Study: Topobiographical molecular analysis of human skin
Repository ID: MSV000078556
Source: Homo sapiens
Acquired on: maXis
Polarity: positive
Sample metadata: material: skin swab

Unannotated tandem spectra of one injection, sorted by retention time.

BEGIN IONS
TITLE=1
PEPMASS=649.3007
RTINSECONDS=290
149.062 7
150.061 10
167.110 7
179.104 7
182.094 9
200.051 7
213.117 8
228.140 7
230.957 7
231.205 7
251.093 7
256.885 7
261.066 8
262.163 7
265.146 8
283.173 8
300.310 8
309.157 7
334.173 7
335.158 8
335.216 49
336.222 11
336.259 9
337.103 100
337.238 12
338.102 23
349.270 7
365.132 12
369.263 9
393.196 7
407.202 11
475.211 7
512.337 7
539.504 7
647.400 15
649.310 9
END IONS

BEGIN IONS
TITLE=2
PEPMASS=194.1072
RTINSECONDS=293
105.032 100
107.084 18
108.959 16
109.064 18
109.100 17
119.046 31
119.085 21
123.042 19
125.055 16
127.005 17
134.058 34
135.061 15
140.953 15
145.021 23
149.132 17
150.052 50
151.061 44
160.998 19
166.082 53
167.085 16
167.107 15
167.961 20
174.089 20
179.089 74
183.082 24
184.103 21
185.170 18
189.040 17
END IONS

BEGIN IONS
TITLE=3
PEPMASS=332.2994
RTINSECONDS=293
93.065 5
98.985 6
104.017 4
105.032 37
106.032 5
109.098 5
113.062 5
121.085 4
131.082 5
148.836 4
149.058 100
149.103 4
150.061 19
151.061 6
153.086 4
153.130 5
173.091 6
173.115 4
199.110 5
205.125 5
219.226 5
252.992 5
261.217 5
263.152 4
269.106 4
272.145 4
277.205 4
279.184 5
279.232 8
280.230 4
286.044 5
297.209 5
313.042 4
313.137 5
316.258 5
318.692 5
END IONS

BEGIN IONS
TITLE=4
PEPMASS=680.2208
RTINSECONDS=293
337.102 62
338.103 11
339.110 4
365.133 100
365.190 3
366.137 23
367.138 4
678.372 4
END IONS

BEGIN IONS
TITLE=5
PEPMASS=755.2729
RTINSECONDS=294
121.100 60
131.086 64
147.080 58
155.055 49
195.112 80
214.923 49
221.123 60
229.153 51
235.148 47
247.004 47
253.156 100
256.117 53
293.186 49
296.102 53
309.176 49
311.022 47
329.223 47
332.169 47
337.114 53
338.102 47
347.066 47
377.190 51
409.111 53
415.753 49
430.067 47
459.225 51
474.145 49
516.268 58
517.222 49
571.310 62
590.598 47
614.287 49
629.325 62
635.265 89
712.956 47
718.700 51
END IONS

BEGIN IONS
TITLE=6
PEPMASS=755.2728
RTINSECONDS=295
115.047 39
117.067 38
118.072 36
122.102 50
123.081 39
145.059 39
161.092 39
167.082 38
183.139 45
189.055 39
195.109 100
196.117 52
212.120 39
213.050 38
214.114 43
227.177 38
229.150 41
234.110 43
239.091 38
248.999 45
249.162 46
254.158 62
277.087 39
337.101 41
364.135 39
365.136 52
379.197 38
455.197 38
462.092 41
516.228 38
555.249 45
583.113 39
608.600 38
611.650 43
717.246 45
734.866 46
END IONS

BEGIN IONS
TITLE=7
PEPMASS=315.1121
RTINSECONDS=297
99.045 6
105.031 29
105.067 5
106.035 5
126.097 7
129.050 6
132.056 5
137.092 6
139.076 6
139.975 5
149.058 100
150.061 10
153.118 7
157.144 6
162.024 5
177.095 5
179.141 9
183.141 5
225.159 6
230.120 7
261.177 4
277.199 5
279.211 6
280.200 5
281.960 5
299.139 6
306.216 7
313.161 12
END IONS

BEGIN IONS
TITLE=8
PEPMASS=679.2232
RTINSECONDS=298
104.025 4
113.104 4
119.085 4
133.097 5
151.141 4
169.120 5
175.072 5
193.099 5
205.088 7
217.159 4
239.113 4
240.141 4
251.135 4
263.087 10
276.111 4
285.100 5
289.105 5
314.859 4
323.136 4
337.102 51
338.107 16
339.106 6
349.150 5
349.199 4
359.162 4
365.132 100
365.330 4
366.136 41
366.239 5
424.252 4
437.185 9
487.190 4
490.271 4
564.317 5
626.256 4
677.298 5
END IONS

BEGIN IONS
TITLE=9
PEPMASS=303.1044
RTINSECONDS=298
99.043 59
105.032 49
120.043 51
141.093 46
143.059 63
149.054 100
149.098 59
151.036 51
181.076 73
181.124 51
236.953 56
245.068 54
246.136 68
247.198 49
256.260 44
259.049 59
259.946 51
261.108 66
264.156 54
267.199 49
268.195 44
283.096 51
283.280 54
284.171 54
285.070 46
285.271 56
287.158 59
287.185 51
289.126 54
END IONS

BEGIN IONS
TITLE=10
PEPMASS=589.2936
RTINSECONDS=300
93.073 6
97.099 10
107.086 7
109.099 9
111.084 6
125.094 17
171.097 9
173.093 7
213.110 38
227.127 93
228.128 14
233.083 6
337.100 9
349.199 6
353.227 6
365.095 6
365.140 7
365.189 13
379.240 6
383.205 48
384.207 21
393.156 7
397.218 41
398.220 10
401.214 100
402.217 24
415.229 56
416.240 16
417.231 9
535.289 16
536.294 7
553.298 87
554.300 45
571.306 67
572.315 30
573.307 11
END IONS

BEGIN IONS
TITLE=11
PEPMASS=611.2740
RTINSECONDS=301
97.099 100
98.107 38
99.045 31
107.963 38
135.119 39
166.088 31
189.111 38
195.107 38
210.054 46
213.108 38
227.125 39
229.072 34
229.099 44
249.928 33
261.121 41
274.014 38
310.216 38
326.192 36
339.951 43
354.154 39
361.143 34
366.125 33
369.240 46
383.199 36
391.286 33
403.225 34
407.271 41
437.200 33
493.239 38
559.360 33
566.237 36
573.317 48
596.385 39
597.381 38
603.036 44
609.309 39
END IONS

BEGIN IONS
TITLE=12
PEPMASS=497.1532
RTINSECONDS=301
99.078 53
123.079 47
125.106 63
160.988 63
165.060 60
169.100 55
173.073 47
177.087 50
191.099 47
195.105 55
197.003 53
199.059 50
203.063 67
228.164 55
239.236 60
261.106 100
267.153 50
271.126 55
272.089 50
277.252 53
289.092 63
303.291 47
314.052 57
337.102 40
365.147 47
370.203 50
379.212 57
396.158 55
399.115 53
402.235 50
431.275 60
439.243 50
440.144 57
475.137 47
495.252 45
495.295 33
END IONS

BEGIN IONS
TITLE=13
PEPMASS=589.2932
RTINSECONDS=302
98.103 10
134.104 9
157.084 9
171.099 9
189.111 9
211.129 15
213.108 19
227.123 35
239.051 10
245.134 15
276.098 13
277.216 9
319.146 9
337.097 10
365.194 12
383.199 23
384.208 9
387.235 11
397.218 25
401.214 100
402.220 15
402.260 10
403.227 10
415.227 29
431.205 12
466.281 10
507.496 9
533.241 11
535.293 17
537.342 10
553.296 32
554.313 12
555.338 10
571.313 44
572.314 9
587.303 12
END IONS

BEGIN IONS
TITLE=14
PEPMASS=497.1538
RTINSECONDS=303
97.062 35
138.095 37
149.056 52
177.117 37
181.086 33
193.085 33
194.084 35
209.148 35
227.129 48
229.069 33
239.091 40
243.132 37
261.108 100
277.209 33
289.268 35
292.091 35
307.676 37
309.072 38
324.188 33
343.659 38
356.147 40
365.137 35
371.202 40
374.073 37
397.096 33
401.745 35
406.177 43
411.140 33
447.301 38
455.296 33
455.411 45
458.262 42
463.289 33
477.250 40
494.288 33
495.294 45
END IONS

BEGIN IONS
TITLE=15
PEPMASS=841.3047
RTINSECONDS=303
91.055 100
93.071 60
107.049 56
125.066 63
131.080 51
147.078 53
167.084 70
175.111 51
179.077 60
181.089 72
191.104 53
218.112 49
222.129 51
237.164 95
251.051 56
275.147 72
311.257 51
321.166 51
336.189 56
380.208 65
403.221 51
410.983 60
421.260 49
436.327 53
438.204 56
452.695 74
502.100 53
506.127 56
541.352 72
550.289 56
557.316 49
573.279 65
601.558 60
602.241 51
663.343 51
723.751 63
END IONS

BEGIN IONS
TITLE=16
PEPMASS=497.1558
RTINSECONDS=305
123.082 30
139.013 38
147.078 40
183.139 33
197.076 30
210.066 32
216.132 35
245.198 30
261.110 100
270.138 36
271.204 35
283.180 36
283.983 35
307.146 49
311.219 35
329.143 38
331.152 35
331.188 35
337.119 35
338.120 35
360.230 30
361.079 30
363.092 38
364.176 33
365.133 32
365.209 32
381.159 33
386.214 41
389.044 36
411.338 32
431.288 35
463.307 32
472.540 35
483.254 30
495.274 41
495.320 38
END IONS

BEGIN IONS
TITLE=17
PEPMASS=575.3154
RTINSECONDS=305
117.063 10
125.098 13
157.102 10
171.098 11
227.124 48
228.136 13
245.136 38
246.140 14
261.105 28
262.108 9
267.159 14
313.199 10
337.102 49
338.104 17
365.135 14
369.225 29
370.226 13
385.256 10
387.236 100
388.238 25
397.215 9
398.219 8
415.228 60
416.231 20
417.232 9
437.243 12
455.262 13
537.351 10
539.317 44
540.324 17
555.349 17
556.350 9
557.330 66
558.336 23
559.329 13
575.313 15
END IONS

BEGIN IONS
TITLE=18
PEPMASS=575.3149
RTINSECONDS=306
125.094 19
126.096 8
151.112 6
153.088 12
189.109 6
227.126 63
229.131 10
233.077 6
245.137 26
246.138 13
261.107 28
293.208 10
337.102 41
338.105 9
351.257 7
365.134 27
367.246 6
369.224 58
370.230 10
387.236 100
388.239 24
389.242 6
397.217 17
398.224 6
399.234 13
400.245 7
415.230 54
416.234 12
537.341 13
539.320 49
540.321 20
555.351 7
557.329 76
558.334 19
559.340 8
573.314 6
END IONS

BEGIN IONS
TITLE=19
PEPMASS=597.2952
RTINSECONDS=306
99.005 24
102.951 22
107.082 23
116.056 22
123.077 22
133.085 29
133.092 26
179.104 23
193.080 23
193.155 23
202.010 28
213.113 28
218.097 27
229.162 24
243.874 29
252.130 26
285.120 24
338.106 24
363.164 23
377.013 29
380.146 33
387.246 23
415.230 23
432.106 29
466.131 23
467.153 27
467.226 26
513.291 26
541.317 24
547.392 24
563.389 24
574.332 24
583.363 24
594.371 23
595.283 30
595.342 100
END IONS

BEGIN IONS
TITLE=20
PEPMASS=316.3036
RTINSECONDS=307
105.032 26
106.097 8
109.062 7
109.100 6
131.081 6
132.994 7
135.114 6
149.058 100
150.059 5
150.083 6
152.988 6
153.157 7
171.096 7
177.088 17
177.133 6
186.026 6
195.132 6
212.091 7
223.174 7
228.098 7
245.108 8
252.275 6
256.146 7
259.152 6
271.136 6
275.072 7
279.149 7
279.229 10
281.139 8
281.202 6
285.100 6
289.105 11
300.280 12
314.052 6
END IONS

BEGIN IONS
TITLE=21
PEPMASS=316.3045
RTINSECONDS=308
105.031 44
106.037 9
106.086 8
107.084 8
109.098 7
131.064 7
149.058 100
149.137 7
150.062 16
159.074 7
160.983 8
173.128 9
177.087 5
178.182 7
183.034 8
193.119 7
197.014 8
207.170 11
220.110 15
225.025 7
227.031 8
240.193 8
268.262 6
277.117 8
279.229 12
280.237 13
282.137 8
282.277 7
298.312 7
299.308 8
300.286 7
301.172 10
314.246 7
314.320 9
END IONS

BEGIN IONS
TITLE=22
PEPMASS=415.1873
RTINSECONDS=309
103.054 8
104.059 5
105.066 10
106.050 5
107.087 5
108.085 5
111.010 7
117.067 5
119.084 100
120.089 5
131.084 5
133.061 5
133.086 5
135.079 23
181.100 5
193.157 5
197.014 5
209.110 6
224.066 5
225.147 6
229.128 7
268.152 5
269.185 5
270.190 5
271.057 6
301.131 6
312.957 6
313.137 6
321.227 5
350.158 6
362.694 8
380.177 6
399.056 6
401.215 16
412.197 5
413.278 5
END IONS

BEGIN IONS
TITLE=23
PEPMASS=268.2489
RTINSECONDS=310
107.080 79
119.089 75
156.037 75
169.118 68
179.069 100
183.066 82
195.135 75
196.069 93
214.071 96
227.082 64
229.126 89
230.042 68
233.192 75
236.084 86
252.202 75
254.089 86
263.094 82
END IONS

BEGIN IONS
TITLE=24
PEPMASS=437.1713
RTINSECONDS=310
104.057 53
122.082 72
127.075 53
135.082 53
161.961 58
173.086 69
181.124 56
183.095 44
215.145 61
223.099 67
225.102 67
229.114 64
231.117 58
234.916 64
235.173 53
243.093 36
246.146 72
261.092 53
261.143 92
289.254 58
314.669 61
341.161 53
360.177 67
388.275 81
394.059 56
403.237 53
416.211 58
421.341 100
435.264 47
END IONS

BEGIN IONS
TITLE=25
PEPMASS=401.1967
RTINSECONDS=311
101.057 28
111.047 40
111.115 11
119.083 23
129.050 12
137.027 11
163.071 12
165.086 14
169.110 14
183.097 26
191.107 15
195.135 11
201.110 100
202.114 23
213.085 14
219.129 12
227.046 10
255.156 9
263.136 14
264.162 12
267.212 15
273.166 43
275.158 12
295.051 13
304.129 17
316.216 12
321.145 11
353.242 11
367.248 20
373.216 10
376.214 10
376.349 11
379.081 11
383.239 10
383.355 14
393.381 14
END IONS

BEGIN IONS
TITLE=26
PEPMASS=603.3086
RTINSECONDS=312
97.099 10
101.059 5
107.084 7
125.095 20
155.092 6
166.129 5
171.100 11
205.093 5
227.052 6
227.125 85
228.127 5
241.137 8
261.117 13
277.183 5
291.154 5
301.124 5
325.202 6
354.150 5
365.133 38
366.142 10
370.203 5
383.199 7
397.219 32
398.225 24
401.214 8
415.230 100
416.233 26
417.232 12
549.305 5
552.310 6
567.313 47
568.308 9
569.319 7
585.325 48
586.327 10
587.324 6
END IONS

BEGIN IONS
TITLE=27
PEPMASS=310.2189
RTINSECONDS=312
111.982 40
113.060 47
125.091 28
133.063 33
137.093 49
145.100 53
155.001 37
159.114 39
163.112 44
169.079 42
171.099 42
173.105 47
189.120 40
190.130 39
191.139 33
195.102 42
207.137 100
209.013 35
223.052 33
229.193 35
231.129 47
252.095 35
253.021 51
269.155 47
273.180 39
274.186 42
275.201 32
277.143 33
277.216 49
285.036 44
286.111 40
291.195 79
292.195 61
END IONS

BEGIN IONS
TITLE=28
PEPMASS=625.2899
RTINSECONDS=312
92.057 10
109.062 8
136.063 7
149.057 8
150.063 9
158.999 7
175.072 8
193.074 9
213.108 7
219.135 7
245.102 7
257.060 8
277.173 7
279.192 8
287.013 7
287.121 7
310.230 12
310.287 7
313.163 9
315.195 7
320.188 7
336.215 7
337.103 100
337.181 8
337.229 15
338.106 17
338.232 8
339.114 7
358.078 8
358.142 7
391.148 7
416.243 10
433.255 7
447.297 8
462.682 8
575.304 7
END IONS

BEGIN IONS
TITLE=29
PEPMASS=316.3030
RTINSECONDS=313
91.053 4
105.032 15
132.989 3
135.115 3
137.097 3
149.058 100
150.061 8
153.086 5
177.087 7
179.064 3
279.226 4
281.250 3
309.160 5
314.325 4
END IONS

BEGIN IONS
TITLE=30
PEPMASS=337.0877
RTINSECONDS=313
121.100 11
141.055 10
165.088 11
215.022 12
229.063 9
275.197 9
277.070 9
315.138 9
321.153 9
335.216 100
END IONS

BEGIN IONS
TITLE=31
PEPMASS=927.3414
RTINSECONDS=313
95.048 15
105.070 14
117.067 16
121.063 18
143.084 15
167.053 14
181.095 17
195.106 14
247.939 25
250.913 19
269.071 15
277.163 20
287.173 15
301.182 17
319.949 16
344.925 16
387.175 15
417.185 15
486.266 19
508.231 16
526.331 17
545.958 24
565.967 20
568.260 21
677.973 22
678.970 25
679.993 18
747.325 19
789.671 16
790.006 18
807.114 15
848.885 16
880.176 15
923.007 100
924.015 63
925.030 18
END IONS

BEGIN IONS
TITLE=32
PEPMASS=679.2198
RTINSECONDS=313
132.115 4
149.088 4
174.013 4
181.116 8
188.991 4
230.163 4
237.042 4
240.939 4
247.076 4
251.086 4
265.107 4
267.088 4
279.113 5
317.135 4
321.174 4
331.087 4
335.215 9
337.102 52
338.105 29
363.168 5
365.133 100
366.137 27
367.138 9
382.145 4
415.230 4
430.285 4
453.246 5
467.278 4
496.786 4
565.305 4
623.326 5
634.242 4
641.346 5
676.398 4
677.403 6
677.500 4
END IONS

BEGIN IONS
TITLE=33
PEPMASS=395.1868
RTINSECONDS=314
105.032 21
111.043 4
177.089 100
178.091 12
183.099 4
201.110 10
273.168 17
377.194 6
END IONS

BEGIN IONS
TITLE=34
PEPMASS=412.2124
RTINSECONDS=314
105.032 22
177.090 100
178.092 12
201.110 11
273.167 17
274.171 3
377.194 9
END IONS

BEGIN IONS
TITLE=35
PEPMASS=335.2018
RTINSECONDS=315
145.081 40
149.055 100
150.065 39
159.029 37
167.002 40
177.082 23
184.074 37
202.021 40
202.075 40
226.079 46
242.107 37
249.077 33
276.078 37
284.121 42
299.057 42
301.175 35
317.206 37
331.213 35
333.198 91
END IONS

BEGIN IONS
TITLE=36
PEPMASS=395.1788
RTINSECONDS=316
91.049 4
105.032 27
111.040 8
116.983 5
123.039 4
129.050 9
132.996 4
155.065 4
172.987 4
177.088 100
178.092 14
181.049 4
193.157 4
201.107 16
202.112 4
203.054 4
233.146 4
238.142 4
273.164 12
274.168 4
279.199 6
289.034 4
304.150 4
312.152 4
315.806 5
318.177 5
321.142 4
327.080 4
335.191 4
337.108 4
339.119 4
377.197 6
377.295 4
378.207 5
392.249 4
393.255 6
END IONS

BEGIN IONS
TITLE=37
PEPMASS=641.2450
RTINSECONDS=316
105.066 43
107.045 33
107.082 42
115.047 35
119.084 43
121.063 48
129.069 63
142.074 100
143.081 95
145.099 37
151.107 38
157.097 45
161.094 42
171.114 73
195.099 35
199.148 40
200.118 45
200.158 35
209.122 33
247.173 35
259.174 37
275.115 37
319.192 35
337.103 82
343.225 35
352.939 38
367.237 37
387.230 33
484.259 40
497.030 35
581.245 43
582.273 42
621.376 40
626.167 38
627.382 48
639.255 35
END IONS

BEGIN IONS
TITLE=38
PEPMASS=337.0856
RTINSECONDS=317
105.029 6
109.064 7
119.083 7
121.098 8
129.037 7
147.119 7
151.044 7
151.095 7
165.052 6
171.104 11
171.133 6
173.131 7
199.060 7
199.095 8
199.135 7
209.110 6
214.035 7
239.051 6
262.749 7
278.150 7
279.060 7
281.152 6
286.138 6
303.121 6
311.058 6
311.159 7
319.057 6
323.373 7
331.221 6
335.172 6
335.217 100
END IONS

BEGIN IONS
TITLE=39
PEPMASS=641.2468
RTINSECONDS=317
99.043 54
105.075 54
106.073 76
107.082 62
119.084 65
131.087 65
133.101 100
171.099 54
225.073 54
233.114 54
236.149 65
255.078 73
259.078 54
259.177 86
285.194 65
287.168 57
298.861 59
314.669 62
323.087 57
329.164 76
335.222 81
337.096 73
338.101 57
354.221 76
355.165 59
391.254 54
403.233 65
405.252 57
417.234 68
457.229 65
471.262 54
592.246 62
602.426 54
611.783 62
625.276 59
639.244 59
END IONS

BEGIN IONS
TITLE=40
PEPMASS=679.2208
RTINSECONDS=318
105.072 5
125.095 4
136.114 6
137.065 5
169.087 6
183.995 5
191.110 6
191.140 5
247.129 5
247.173 5
248.090 5
255.824 7
288.082 6
295.164 6
337.102 61
337.159 5
338.108 15
339.118 7
365.133 100
366.135 31
367.135 7
367.210 7
368.147 5
369.152 6
399.255 5
449.077 6
473.262 5
489.211 5
489.317 6
507.313 5
524.768 6
543.227 5
633.927 5
647.438 5
664.404 5
677.368 7
END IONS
